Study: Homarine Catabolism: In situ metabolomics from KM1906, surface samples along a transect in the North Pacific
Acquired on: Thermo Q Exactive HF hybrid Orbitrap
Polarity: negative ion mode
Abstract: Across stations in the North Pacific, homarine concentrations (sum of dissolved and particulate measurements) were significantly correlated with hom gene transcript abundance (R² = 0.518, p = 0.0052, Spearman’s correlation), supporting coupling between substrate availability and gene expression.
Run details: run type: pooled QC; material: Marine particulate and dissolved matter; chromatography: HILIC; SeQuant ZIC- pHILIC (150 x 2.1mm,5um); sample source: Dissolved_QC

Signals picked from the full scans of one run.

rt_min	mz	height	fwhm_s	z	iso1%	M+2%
10.25	152.035	4.2e4	7	-	-	-
10.27	158.016	5.2e4	18	-	-	-
10.28	379.975	9.8e4	14	-	-	-
10.28	212.019	9.6e4	22	-	-	-
10.28	336.328	5.3e4	26	-	-	-
10.28	179.034	4.9e4	12	-	-	-
10.30	256.915	7.1e4	8	-	-	-
10.30	169.098	5.3e4	9	-	-	-
10.30	94.962	3.9e4	15	-	-	-
10.33	125.899	1.2e5	27	-	-	-
10.33	211.912	7.5e4	15	-	-	-
10.35	61.017	1.8e5	15	-	-	-
10.35	212.235	4.6e4	7	-	-	-
10.36	436.858	6.2e4	17	-	-	-
10.36	335.902	5.5e4	8	-	-	-
10.39	339.200	5.2e4	37	-	-	-
10.39	137.035	4.4e4	9	-	-	-
10.39	140.977	4.3e4	9	-	-	-
10.42	187.061	1.1e5	78	-	-	-
10.42	143.034	8.3e4	71	-	-	-
10.42	99.044	6.6e4	54	-	-	-
10.42	273.883	6.0e4	16	-	-	-
10.42	152.035	5.1e4	8	-	-	-
10.44	78.966	1.8e5	57	-	-	-
10.45	165.040	8.5e4	39	-	-	-
10.45	241.217	5.1e4	10	-	-	-
10.45	396.866	5.0e4	7	-	-	-
10.47	128.034	5.3e4	16	-	-	-
10.49	137.940	2.6e5	58	-	-	-
10.49	132.867	4.4e4	13	-	-	-
10.49	79.956	3.9e4	6	-	-	-
10.50	211.912	6.4e4	6	-	-	-
10.50	420.855	5.9e4	61	-	-	-
10.52	61.017	1.9e5	6	-	-	-
10.52	339.904	1.3e5	115	-	-	-
10.52	229.018	8.0e4	18	-	-	-
10.52	103.998	6.9e4	46	-	-	-
10.52	164.035	5.6e4	34	-	-	-
10.52	170.996	5.3e4	23	-	-	-
10.53	206.950	4.9e4	14	-	-	-
